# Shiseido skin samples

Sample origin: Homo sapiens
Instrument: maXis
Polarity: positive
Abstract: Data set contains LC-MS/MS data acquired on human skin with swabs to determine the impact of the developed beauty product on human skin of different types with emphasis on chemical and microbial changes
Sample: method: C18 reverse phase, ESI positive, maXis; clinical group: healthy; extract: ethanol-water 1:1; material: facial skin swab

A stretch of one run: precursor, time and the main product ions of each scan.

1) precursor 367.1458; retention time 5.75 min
|Peak m/z|Intensity|
|---:|---:|
|140.077|6|
|197.132|6|
|223.132|13|
|225.152|12|
|241.146|9|
|243.167|19|
|246.134|8|
|259.163|8|
|261.174|26|
|269.177|29|
|279.177|9|
|279.197|9|
|285.172|7|
|287.191|92|
|288.191|6|
|289.219|15|
|303.190|6|
|305.199|61|
|306.200|6|
|307.122|8|
|325.214|11|
|349.140|17|
|357.688|8|
|365.142|25|
|365.183|8|
|365.268|6|
|365.326|9|
|367.148|100|

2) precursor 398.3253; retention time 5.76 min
|Peak m/z|Intensity|
|---:|---:|
|87.035|12|
|96.098|10|
|113.096|8|
|129.051|11|
|159.027|5|
|190.954|4|
|192.873|8|
|196.911|10|
|210.954|8|
|233.120|6|
|240.104|10|
|241.144|7|
|249.103|8|
|274.819|6|
|275.113|8|
|282.275|29|
|284.190|6|
|295.039|10|
|297.201|6|
|317.192|8|
|339.297|8|
|355.204|6|
|374.790|7|
|383.288|8|
|384.292|7|
|387.152|10|
|396.295|17|
|398.325|100|

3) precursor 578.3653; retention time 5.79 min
|Peak m/z|Intensity|
|---:|---:|
|87.045|6|
|103.077|9|
|117.091|9|
|131.112|7|
|147.075|5|
|161.119|15|
|177.111|7|
|177.142|6|
|187.118|5|
|195.097|6|
|205.144|5|
|223.156|8|
|229.143|5|
|252.165|5|
|296.692|6|
|303.183|9|
|317.203|8|
|328.705|6|
|385.158|11|
|387.237|5|
|405.253|6|
|415.265|7|
|433.280|5|
|507.288|7|
|554.842|6|
|575.355|10|
|576.384|11|
|578.361|100|

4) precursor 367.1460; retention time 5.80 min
|Peak m/z|Intensity|
|---:|---:|
|123.122|6|
|220.132|7|
|223.135|9|
|225.158|7|
|241.152|10|
|243.158|26|
|244.165|8|
|251.205|6|
|259.167|6|
|261.173|16|
|262.173|6|
|269.179|14|
|279.185|12|
|287.188|67|
|288.191|14|
|289.191|8|
|289.230|8|
|305.204|36|
|309.175|6|
|323.208|10|
|327.164|6|
|345.263|6|
|349.155|5|
|352.773|7|
|358.137|8|
|365.130|6|
|365.227|10|
|367.144|100|

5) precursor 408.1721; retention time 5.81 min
|Peak m/z|Intensity|
|---:|---:|
|101.059|11|
|132.983|19|
|156.947|16|
|204.113|12|
|225.013|17|
|252.102|12|
|261.174|15|
|269.177|20|
|280.219|13|
|287.186|35|
|287.333|12|
|297.202|11|
|304.173|27|
|305.139|14|
|305.201|29|
|321.176|34|
|329.195|15|
|331.150|15|
|349.132|24|
|349.253|14|
|367.146|86|
|368.145|15|
|369.868|12|
|385.156|100|
|386.153|19|
|388.896|13|
|390.194|11|
|406.242|28|

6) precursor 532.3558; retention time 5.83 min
|Peak m/z|Intensity|
|---:|---:|
|87.079|29|
|89.063|18|
|105.091|25|
|117.091|100|
|131.107|70|
|133.087|65|
|147.100|33|
|161.113|59|
|165.098|21|
|213.186|27|
|235.162|20|
|238.147|20|
|257.137|19|
|261.173|20|
|286.747|19|
|335.328|19|
|353.199|18|
|353.674|24|
|363.283|25|
|364.211|23|
|397.204|18|
|399.228|18|
|451.221|19|
|495.053|18|
|519.503|18|
|529.991|28|
|530.654|32|
|532.353|31|

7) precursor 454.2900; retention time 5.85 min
|Peak m/z|Intensity|
|---:|---:|
|87.082|50|
|95.047|60|
|115.959|44|
|118.093|44|
|231.119|51|
|237.204|50|
|254.017|42|
|255.895|57|
|265.036|52|
|277.220|62|
|279.234|40|
|303.172|42|
|314.276|40|
|333.279|43|
|334.894|42|
|343.828|46|
|362.874|43|
|366.223|41|
|378.909|44|
|386.700|48|
|397.347|45|
|416.913|56|
|419.331|56|
|420.378|50|
|436.223|41|
|436.284|100|
|438.478|58|
|452.034|54|

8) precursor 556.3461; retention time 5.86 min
|Peak m/z|Intensity|
|---:|---:|
|87.081|12|
|103.077|20|
|111.071|11|
|117.090|21|
|131.000|8|
|133.086|10|
|177.114|9|
|191.974|11|
|192.961|9|
|196.114|10|
|277.196|8|
|285.105|8|
|292.905|8|
|306.150|9|
|315.179|8|
|357.225|8|
|449.267|10|
|458.325|9|
|509.234|8|
|519.305|13|
|527.042|10|
|531.670|9|
|535.338|10|
|536.417|8|
|553.873|12|
|554.198|9|
|554.339|8|
|556.351|100|

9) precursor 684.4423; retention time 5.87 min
|Peak m/z|Intensity|
|---:|---:|
|89.060|44|
|117.092|100|
|131.104|57|
|133.085|59|
|161.118|64|
|175.132|34|
|177.117|46|
|187.124|52|
|191.152|35|
|221.134|43|
|239.172|40|
|247.148|36|
|267.161|54|
|270.866|46|
|282.167|40|
|325.224|38|
|353.212|40|
|377.221|37|
|430.225|36|
|447.812|34|
|488.989|40|
|493.301|48|
|515.266|38|
|521.346|35|
|591.342|33|
|599.981|44|
|675.321|36|
|682.397|65|

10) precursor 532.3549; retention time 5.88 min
|Peak m/z|Intensity|
|---:|---:|
|103.078|50|
|117.091|100|
|131.105|38|
|147.117|24|
|175.130|63|
|192.131|22|
|205.090|31|
|220.079|23|
|238.133|27|
|263.084|24|
|282.248|30|
|285.854|27|
|287.865|35|
|289.166|25|
|303.103|23|
|313.337|26|
|320.082|25|
|341.258|23|
|347.225|26|
|375.194|27|
|379.046|29|
|456.003|36|
|460.280|26|
|486.989|24|
|500.931|29|
|507.503|53|
|516.524|30|
|530.349|26|

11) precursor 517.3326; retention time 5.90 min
|Peak m/z|Intensity|
|---:|---:|
|129.086|4|
|133.083|5|
|146.980|5|
|179.132|5|
|226.898|5|
|262.923|4|
|283.898|5|
|296.107|4|
|297.165|6|
|299.200|5|
|299.900|5|
|301.906|6|
|313.272|12|
|321.938|6|
|380.249|4|
|381.316|5|
|395.440|6|
|418.274|5|
|431.235|5|
|459.247|19|
|460.251|9|
|498.493|9|
|499.266|7|
|507.495|8|
|507.526|5|
|515.321|6|
|515.375|9|
|517.333|100|

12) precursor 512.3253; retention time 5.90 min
|Peak m/z|Intensity|
|---:|---:|
|117.092|18|
|131.108|26|
|141.130|12|
|147.106|9|
|161.114|9|
|184.076|9|
|218.093|10|
|225.152|20|
|226.153|18|
|227.200|15|
|247.948|12|
|290.142|10|
|296.096|14|
|330.657|13|
|332.262|10|
|359.874|11|
|372.867|9|
|383.855|11|
|396.056|11|
|417.690|9|
|451.505|10|
|471.509|10|
|480.478|13|
|507.489|24|
|507.993|20|
|510.319|10|
|510.352|11|
|512.328|100|

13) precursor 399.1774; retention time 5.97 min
|Peak m/z|Intensity|
|---:|---:|
|100.113|1|
|107.090|4|
|116.061|3|
|135.122|3|
|142.937|3|
|157.123|3|
|161.028|2|
|169.050|3|
|225.150|3|
|257.300|1|
|259.162|3|
|266.176|3|
|274.103|2|
|282.278|1|
|283.161|1|
|295.272|3|
|296.224|1|
|296.295|14|
|297.300|2|
|315.840|2|
|319.224|3|
|320.187|2|
|358.223|1|
|361.229|2|
|397.193|2|
|397.259|1|
|397.285|1|
|399.182|100|

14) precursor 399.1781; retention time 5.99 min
|Peak m/z|Intensity|
|---:|---:|
|88.077|4|
|142.936|6|
|149.023|3|
|181.040|4|
|187.168|3|
|191.103|4|
|229.133|5|
|287.161|3|
|289.173|3|
|296.249|5|
|296.291|12|
|297.132|3|
|299.127|4|
|329.176|3|
|331.259|4|
|335.235|4|
|337.114|3|
|355.209|3|
|370.799|3|
|380.957|3|
|381.173|4|
|397.197|4|
|397.253|3|
|397.303|3|
|399.179|100|

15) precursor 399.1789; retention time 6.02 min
|Peak m/z|Intensity|
|---:|---:|
|93.068|2|
|112.073|4|
|132.097|5|
|189.113|3|
|201.002|5|
|223.968|4|
|235.097|6|
|237.162|4|
|243.161|8|
|244.085|3|
|254.926|4|
|257.112|6|
|281.230|5|
|296.126|4|
|296.295|25|
|315.138|4|
|335.206|7|
|335.835|6|
|337.114|4|
|339.204|1|
|362.308|4|
|373.217|3|
|381.172|3|
|383.043|3|
|383.173|4|
|397.148|2|
|397.294|8|
|399.178|100|

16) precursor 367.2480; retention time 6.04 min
|Peak m/z|Intensity|
|---:|---:|
|113.136|5|
|156.942|3|
|163.074|3|
|209.078|4|
|237.143|5|
|277.223|4|
|281.054|3|
|281.936|4|
|292.117|5|
|301.138|6|
|309.180|4|
|327.162|3|
|329.203|6|
|335.214|3|
|343.143|2|
|348.692|3|
|359.234|5|
|360.875|3|
|365.137|100|
|365.287|5|
|367.245|79|

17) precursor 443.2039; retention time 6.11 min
|Peak m/z|Intensity|
|---:|---:|
|85.058|2|
|99.117|2|
|107.105|3|
|131.113|2|
|133.092|2|
|154.119|2|
|194.082|2|
|195.122|4|
|241.198|2|
|259.145|2|
|277.007|2|
|318.196|2|
|319.221|3|
|335.212|2|
|339.248|2|
|363.240|2|
|363.309|29|
|363.376|2|
|364.310|5|
|365.145|3|
|365.313|3|
|386.706|2|
|419.176|4|
|437.183|4|
|437.272|2|
|441.226|2|
|441.307|2|
|443.203|100|

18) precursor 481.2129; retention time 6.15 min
|Peak m/z|Intensity|
|---:|---:|
|189.043|2|
|199.122|2|
|223.140|3|
|225.149|3|
|227.201|3|
|233.070|2|
|241.145|4|
|242.147|2|
|243.165|5|
|244.160|2|
|251.076|2|
|259.162|3|
|261.172|6|
|262.172|3|
|269.175|3|
|279.183|4|
|287.188|8|
|305.206|5|
|313.203|2|
|331.215|10|
|349.220|5|
|357.230|5|
|375.240|8|
|376.241|2|
|401.260|8|
|402.259|4|
|419.266|15|
|481.213|100|

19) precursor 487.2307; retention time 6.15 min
|Peak m/z|Intensity|
|---:|---:|
|95.082|1|
|103.071|1|
|147.101|1|
|151.050|1|
|173.021|1|
|178.117|1|
|193.066|1|
|195.058|1|
|196.074|1|
|207.102|1|
|227.202|6|
|247.157|1|
|269.176|1|
|273.179|1|
|276.205|1|
|307.265|1|
|367.279|3|
|375.256|1|
|383.268|1|
|391.043|1|
|407.279|2|
|426.259|1|
|452.259|1|
|484.205|2|
|484.269|1|
|485.206|3|
|485.261|1|
|487.231|100|

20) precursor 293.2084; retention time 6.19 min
|Peak m/z|Intensity|
|---:|---:|
|107.086|2|
|121.086|5|
|137.131|2|
|147.116|4|
|226.960|4|
|231.212|5|
|239.138|5|
|245.106|4|
|274.228|4|
|275.158|7|
|277.215|16|
|283.151|5|
|293.210|100|

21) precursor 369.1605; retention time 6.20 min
|Peak m/z|Intensity|
|---:|---:|
|97.069|13|
|107.052|9|
|136.924|11|
|174.981|16|
|190.953|30|
|191.052|10|
|191.086|3|
|211.095|16|
|217.181|13|
|220.198|10|
|221.025|17|
|291.061|14|
|301.088|10|
|322.307|5|
|323.138|10|
|324.142|11|
|327.197|8|
|333.146|9|
|334.140|12|
|345.233|6|
|351.167|13|
|359.220|13|
|367.229|17|
|367.255|8|
|367.305|15|
|367.376|13|
|369.160|100|

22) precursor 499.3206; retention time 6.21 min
|Peak m/z|Intensity|
|---:|---:|
|125.132|3|
|133.090|2|
|183.173|2|
|195.172|2|
|221.137|2|
|223.050|3|
|227.203|12|
|296.234|2|
|301.868|2|
|311.218|2|
|323.254|2|
|325.204|2|
|349.177|2|
|350.872|3|
|353.209|2|
|404.839|2|
|409.295|2|
|417.231|4|
|418.227|2|
|457.327|2|
|477.140|2|
|481.848|2|
|483.249|2|
|496.298|2|
|497.301|8|
|497.370|3|
|497.818|8|
|499.324|100|

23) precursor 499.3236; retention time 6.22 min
|Peak m/z|Intensity|
|---:|---:|
|89.062|2|
|103.073|2|
|117.091|1|
|134.087|2|
|177.115|5|
|198.119|2|
|201.124|2|
|227.201|9|
|228.966|1|
|298.277|2|
|301.160|2|
|334.858|2|
|335.255|1|
|364.184|1|
|365.149|2|
|371.119|2|
|387.876|2|
|388.207|2|
|393.279|1|
|397.087|2|
|408.846|2|
|423.264|1|
|438.196|2|
|481.375|1|
|492.772|2|
|497.302|16|
|497.799|6|
|499.325|100|

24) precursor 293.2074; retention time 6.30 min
|Peak m/z|Intensity|
|---:|---:|
|132.154|3|
|152.058|18|
|193.949|19|
|213.045|11|
|214.961|9|
|235.109|8|
|257.143|18|
|269.099|7|
|270.917|10|
|273.914|15|
|274.063|15|
|275.154|38|
|275.189|16|
|277.161|10|
|277.206|3|
|291.191|8|
|293.207|100|

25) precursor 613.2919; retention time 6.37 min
|Peak m/z|Intensity|
|---:|---:|
|117.092|4|
|133.080|6|
|144.075|4|
|151.103|5|
|175.101|5|
|177.111|5|
|189.047|4|
|190.124|4|
|233.071|4|
|236.999|5|
|239.169|4|
|241.215|48|
|242.219|4|
|251.081|7|
|253.212|8|
|254.220|4|
|255.226|6|
|277.095|6|
|327.210|5|
|349.186|4|
|375.227|4|
|401.259|7|
|489.306|4|
|524.664|3|
|533.335|10|
|553.277|4|
|611.358|5|
|613.291|100|

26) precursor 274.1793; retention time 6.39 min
|Peak m/z|Intensity|
|---:|---:|
|136.125|4|
|147.028|3|
|152.047|3|
|156.082|3|
|185.046|3|
|187.064|2|
|187.095|3|
|193.120|6|
|201.084|8|
|202.125|11|
|205.071|4|
|209.075|6|
|211.126|7|
|217.069|5|
|219.087|2|
|220.100|4|
|221.068|4|
|223.086|2|
|235.086|4|
|238.149|15|
|239.082|3|
|239.151|4|
|241.105|2|
|251.114|3|
|256.217|4|
|259.125|5|
|272.262|2|
|274.181|100|

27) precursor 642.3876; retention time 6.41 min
|Peak m/z|Intensity|
|---:|---:|
|95.084|13|
|111.042|14|
|133.083|14|
|189.041|23|
|241.192|14|
|255.232|16|
|261.212|17|
|266.032|20|
|284.118|16|
|314.879|16|
|337.241|24|
|342.226|13|
|349.230|14|
|352.222|17|
|358.197|15|
|375.139|15|
|382.204|18|
|397.345|15|
|417.918|20|
|440.217|14|
|458.188|15|
|475.329|16|
|561.394|100|
|562.406|21|
|639.403|30|
|639.450|13|
|640.415|22|
|642.391|84|

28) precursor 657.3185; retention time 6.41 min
|Peak m/z|Intensity|
|---:|---:|
|89.058|68|
|133.091|20|
|161.128|19|
|205.138|16|
|241.215|38|
|266.195|19|
|280.117|16|
|330.823|17|
|342.204|20|
|345.293|20|
|358.132|17|
|361.182|19|
|401.272|18|
|421.316|16|
|423.271|16|
|470.226|22|
|483.725|23|
|505.799|18|
|524.281|18|
|561.398|70|
|563.401|16|
|578.353|16|
|591.283|22|
|606.260|16|
|633.402|17|
|641.968|23|
|655.398|30|
|657.316|100|

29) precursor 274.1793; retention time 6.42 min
|Peak m/z|Intensity|
|---:|---:|
|75.043|2|
|131.107|2|
|133.091|1|
|166.095|1|
|181.097|3|
|201.079|1|
|201.111|1|
|201.908|1|
|202.120|4|
|209.218|1|
|214.230|1|
|219.092|2|
|223.079|1|
|229.147|1|
|231.959|1|
|237.094|1|
|237.218|1|
|238.148|11|
|242.247|1|
|251.116|3|
|255.129|1|
|257.100|1|
|257.138|1|
|259.124|1|
|272.181|1|
|272.260|1|
|274.179|100|

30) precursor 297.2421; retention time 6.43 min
|Peak m/z|Intensity|
|---:|---:|
|93.066|23|
|97.069|24|
|121.106|19|
|131.085|14|
|141.127|15|
|142.130|26|
|147.119|16|
|152.154|18|
|167.014|25|
|179.152|22|
|207.183|13|
|209.152|17|
|212.987|11|
|219.175|20|
|221.226|12|
|233.231|20|
|243.214|24|
|255.140|11|
|260.122|10|
|261.237|24|
|261.733|5|
|262.233|16|
|270.922|18|
|279.236|100|
|280.238|29|
|280.845|7|
|295.101|30|
|295.212|15|

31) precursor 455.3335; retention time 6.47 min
|Peak m/z|Intensity|
|---:|---:|
|86.102|2|
|111.116|2|
|136.096|2|
|147.084|2|
|183.075|3|
|185.036|3|
|186.928|2|
|215.246|2|
|255.143|2|
|259.118|2|
|285.176|2|
|303.180|4|
|321.248|3|
|331.156|2|
|368.812|2|
|397.232|2|
|397.446|2|
|398.845|2|
|409.194|2|
|410.136|2|
|421.331|2|
|427.336|3|
|434.193|2|
|444.166|3|
|452.374|3|
|453.211|3|
|453.278|4|
|455.335|100|

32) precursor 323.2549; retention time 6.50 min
|Peak m/z|Intensity|
|---:|---:|
|109.102|8|
|123.123|7|
|137.056|9|
|155.105|7|
|169.154|4|
|189.009|11|
|209.207|9|
|225.078|8|
|265.252|7|
|266.243|3|
|275.071|6|
|278.228|3|
|283.159|5|
|284.161|7|
|285.175|12|
|292.073|11|
|293.212|8|
|295.120|10|
|299.130|13|
|301.166|14|
|305.249|12|
|321.245|35|
|323.254|100|

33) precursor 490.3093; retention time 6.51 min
|Peak m/z|Intensity|
|---:|---:|
|89.060|13|
|99.120|6|
|107.051|4|
|133.084|11|
|134.098|5|
|170.198|6|
|177.116|6|
|210.123|4|
|211.217|3|
|233.065|5|
|241.217|6|
|251.079|4|
|254.158|4|
|283.153|5|
|284.164|5|
|301.169|10|
|333.186|11|
|395.225|12|
|395.731|4|
|416.198|3|
|460.244|4|
|479.313|4|
|479.812|8|
|487.304|11|
|487.799|16|
|488.296|5|
|488.366|5|
|490.313|100|

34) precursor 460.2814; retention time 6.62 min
|Peak m/z|Intensity|
|---:|---:|
|85.102|3|
|95.083|4|
|103.077|4|
|127.019|3|
|133.085|5|
|146.056|5|
|160.091|4|
|169.105|3|
|175.084|4|
|177.113|6|
|183.171|6|
|217.766|4|
|227.200|52|
|228.202|12|
|233.066|9|
|259.169|4|
|289.167|4|
|303.179|4|
|347.156|5|
|348.250|4|
|373.109|3|
|415.270|5|
|442.513|5|
|457.313|74|
|457.811|9|
|458.317|100|
|458.779|3|
|460.286|60|

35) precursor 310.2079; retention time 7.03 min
|Peak m/z|Intensity|
|---:|---:|
|166.094|5|
|181.100|2|
|201.081|2|
|201.121|1|
|202.120|5|
|208.117|2|
|213.093|2|
|217.076|1|
|219.087|3|
|221.099|1|
|223.085|2|
|229.143|3|
|237.099|5|
|237.145|1|
|238.152|5|
|246.150|1|
|251.110|1|
|252.057|1|
|255.116|1|
|273.139|1|
|274.179|15|
|276.181|2|
|277.128|2|
|291.148|3|
|295.144|1|
|300.194|1|
|306.121|1|
|310.209|100|

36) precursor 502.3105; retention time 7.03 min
|Peak m/z|Intensity|
|---:|---:|
|95.085|7|
|135.118|10|
|149.128|5|
|157.128|6|
|168.105|6|
|174.068|8|
|227.128|6|
|232.129|6|
|239.147|6|
|240.106|12|
|269.245|13|
|273.131|6|
|281.250|58|
|282.251|16|
|283.259|11|
|295.264|10|
|310.708|10|
|322.124|5|
|357.159|6|
|373.724|7|
|381.363|6|
|391.174|7|
|448.215|9|
|482.770|8|
|499.302|6|
|499.805|18|
|500.797|9|
|502.310|100|

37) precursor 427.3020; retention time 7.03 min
|Peak m/z|Intensity|
|---:|---:|
|89.056|2|
|95.086|2|
|151.092|10|
|180.997|3|
|182.058|2|
|221.077|2|
|233.068|2|
|235.214|3|
|242.118|3|
|269.920|3|
|282.242|2|
|292.139|3|
|307.200|3|
|307.330|2|
|325.198|2|
|343.229|2|
|347.312|17|
|349.339|2|
|351.315|2|
|354.139|2|
|361.226|2|
|361.727|3|
|364.987|2|
|389.332|2|
|409.312|2|
|424.921|3|
|425.275|2|
|427.303|100|

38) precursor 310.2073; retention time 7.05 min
|Peak m/z|Intensity|
|---:|---:|
|97.099|2|
|129.022|2|
|166.093|1|
|182.110|2|
|200.065|1|
|201.112|2|
|202.121|9|
|205.076|3|
|209.127|5|
|215.092|3|
|219.094|3|
|223.087|3|
|223.125|1|
|237.094|3|
|237.143|2|
|238.149|11|
|251.119|3|
|257.104|2|
|273.138|3|
|274.138|2|
|274.180|33|
|275.180|4|
|276.178|1|
|277.133|2|
|289.137|3|
|291.147|4|
|292.148|2|
|310.209|100|

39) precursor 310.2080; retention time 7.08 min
|Peak m/z|Intensity|
|---:|---:|
|81.068|2|
|97.104|2|
|99.115|1|
|101.066|2|
|152.083|2|
|165.044|3|
|173.102|2|
|175.153|2|
|201.079|2|
|202.086|2|
|202.119|4|
|208.121|2|
|209.128|6|
|223.086|2|
|233.101|3|
|237.099|6|
|237.148|4|
|238.153|10|
|241.109|2|
|256.154|3|
|274.179|28|
|275.127|2|
|276.173|2|
|277.139|2|
|291.152|6|
|301.204|2|
|308.262|2|
|310.208|100|

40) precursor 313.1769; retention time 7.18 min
|Peak m/z|Intensity|
|---:|---:|
|149.068|5|
|201.039|5|
|239.002|3|
|245.106|7|
|251.234|3|
|269.248|4|
|271.066|4|
|272.054|1|
|273.133|4|
|279.267|4|
|294.177|2|
|310.094|2|
|311.120|4|
|311.190|14|
|313.181|100|

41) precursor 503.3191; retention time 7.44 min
|Peak m/z|Intensity|
|---:|---:|
|109.106|8|
|115.054|8|
|152.060|6|
|217.142|5|
|219.125|7|
|225.133|6|
|232.126|6|
|237.223|7|
|239.150|6|
|239.241|7|
|283.261|54|
|284.275|14|
|285.265|6|
|297.278|10|
|309.287|5|
|373.214|6|
|377.222|6|
|441.301|5|
|463.261|7|
|471.330|7|
|482.226|10|
|484.323|6|
|487.282|7|
|500.320|5|
|500.361|11|
|500.819|6|
|501.374|10|
|503.320|100|

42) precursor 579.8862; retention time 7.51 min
|Peak m/z|Intensity|
|---:|---:|
|133.085|16|
|175.100|12|
|177.110|9|
|210.123|8|
|211.129|7|
|225.168|8|
|283.265|7|
|284.180|9|
|295.262|6|
|298.297|11|
|309.280|100|
|309.327|9|
|310.285|21|
|335.289|7|
|343.214|7|
|353.206|7|
|379.288|8|
|397.228|10|
|411.236|8|
|416.710|6|
|450.260|7|
|481.345|6|
|488.807|7|
|525.294|7|
|561.959|8|
|563.433|8|
|576.379|7|
|578.331|7|

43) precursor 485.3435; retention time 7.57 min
|Peak m/z|Intensity|
|---:|---:|
|137.131|5|
|231.115|4|
|231.139|9|
|233.078|5|
|255.231|6|
|256.249|7|
|257.240|5|
|297.120|5|
|298.873|5|
|305.159|12|
|309.283|3|
|310.280|13|
|313.283|7|
|326.004|4|
|345.196|8|
|349.184|4|
|384.244|7|
|437.241|6|
|443.282|1|
|462.194|4|
|462.286|3|
|483.279|7|
|483.306|6|
|485.345|100|

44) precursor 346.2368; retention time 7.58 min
|Peak m/z|Intensity|
|---:|---:|
|117.092|6|
|147.033|5|
|182.104|4|
|201.110|9|
|202.119|6|
|209.128|9|
|211.205|4|
|219.096|2|
|229.146|4|
|233.061|3|
|237.140|7|
|238.156|11|
|259.122|3|
|265.176|11|
|268.147|3|
|269.014|5|
|269.246|34|
|274.185|8|
|275.120|2|
|291.148|3|
|301.193|4|
|309.159|3|
|310.208|28|
|311.213|6|
|313.161|4|
|329.200|3|
|331.180|7|
|346.238|100|

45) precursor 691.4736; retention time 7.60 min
|Peak m/z|Intensity|
|---:|---:|
|117.092|3|
|133.086|2|
|160.102|2|
|166.090|3|
|171.137|2|
|235.179|2|
|283.257|2|
|324.314|2|
|331.186|1|
|345.261|2|
|349.193|2|
|350.216|2|
|351.144|2|
|367.296|5|
|383.152|2|
|401.190|2|
|541.713|2|
|565.413|1|
|569.370|2|
|629.430|2|
|630.495|2|
|632.428|2|
|661.909|2|
|679.460|2|
|688.468|2|
|689.415|3|
|689.489|4|
|691.474|100|

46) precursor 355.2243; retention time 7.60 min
|Peak m/z|Intensity|
|---:|---:|
|149.133|26|
|154.119|27|
|174.997|35|
|201.109|46|
|202.103|37|
|203.022|13|
|205.041|16|
|210.108|40|
|217.041|19|
|217.105|29|
|219.031|54|
|221.027|31|
|221.144|28|
|231.053|30|
|235.039|21|
|254.138|33|
|271.834|29|
|274.155|100|
|281.090|18|
|311.116|24|
|311.294|28|
|329.286|19|
|332.303|17|
|339.111|33|
|349.142|19|
|349.219|21|
|353.279|44|
|355.224|52|

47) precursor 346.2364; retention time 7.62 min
|Peak m/z|Intensity|
|---:|---:|
|147.003|4|
|160.054|6|
|174.088|5|
|182.066|5|
|187.066|6|
|202.122|5|
|209.133|14|
|219.092|18|
|221.062|4|
|226.214|7|
|229.146|5|
|237.101|5|
|237.144|7|
|238.151|10|
|269.244|42|
|270.249|6|
|271.257|4|
|273.173|5|
|274.181|28|
|291.147|8|
|301.206|4|
|310.202|31|
|310.700|7|
|311.219|10|
|311.288|5|
|331.211|6|
|337.236|5|
|346.239|100|

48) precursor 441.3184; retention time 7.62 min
|Peak m/z|Intensity|
|---:|---:|
|148.119|14|
|201.167|11|
|271.238|6|
|381.198|4|
|397.250|8|
|402.231|8|
|405.354|8|
|421.235|5|
|439.301|3|
|439.333|10|
|441.314|100|

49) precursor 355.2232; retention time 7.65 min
|Peak m/z|Intensity|
|---:|---:|
|186.012|26|
|189.001|29|
|202.101|73|
|209.109|26|
|212.149|26|
|217.037|47|
|218.104|33|
|221.041|25|
|237.040|30|
|237.058|24|
|237.092|26|
|238.130|90|
|239.133|30|
|246.143|29|
|261.096|29|
|274.159|41|
|275.089|30|
|275.150|20|
|277.103|23|
|291.111|50|
|311.685|29|
|313.298|29|
|331.218|26|
|331.294|42|
|347.138|23|
|349.143|26|
|353.257|21|
|355.220|100|

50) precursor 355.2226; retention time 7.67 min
|Peak m/z|Intensity|
|---:|---:|
|131.088|37|
|177.021|40|
|179.993|25|
|205.033|24|
|209.113|33|
|217.027|38|
|219.055|59|
|221.046|30|
|223.050|29|
|235.062|43|
|237.059|88|
|238.130|100|
|273.076|26|
|273.160|37|
|274.161|88|
|275.078|45|
|279.084|39|
|288.108|44|
|289.162|64|
|300.138|31|
|310.097|32|
|310.683|69|
|311.168|26|
|329.150|30|
|331.303|35|
|332.305|53|
|346.155|26|
|351.143|30|

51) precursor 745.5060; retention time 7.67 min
|Peak m/z|Intensity|
|---:|---:|
|117.088|2|
|131.109|2|
|175.089|3|
|237.181|2|
|253.217|2|
|273.150|3|
|278.857|2|
|307.261|2|
|323.951|2|
|324.832|2|
|346.242|2|
|375.196|2|
|382.099|3|
|479.243|3|
|481.182|2|
|576.871|3|
|675.503|50|
|676.504|14|
|677.510|5|
|678.521|3|
|685.406|2|
|697.474|3|
|699.512|2|
|706.446|2|
|715.016|2|
|729.658|2|
|742.609|5|
|745.505|100|
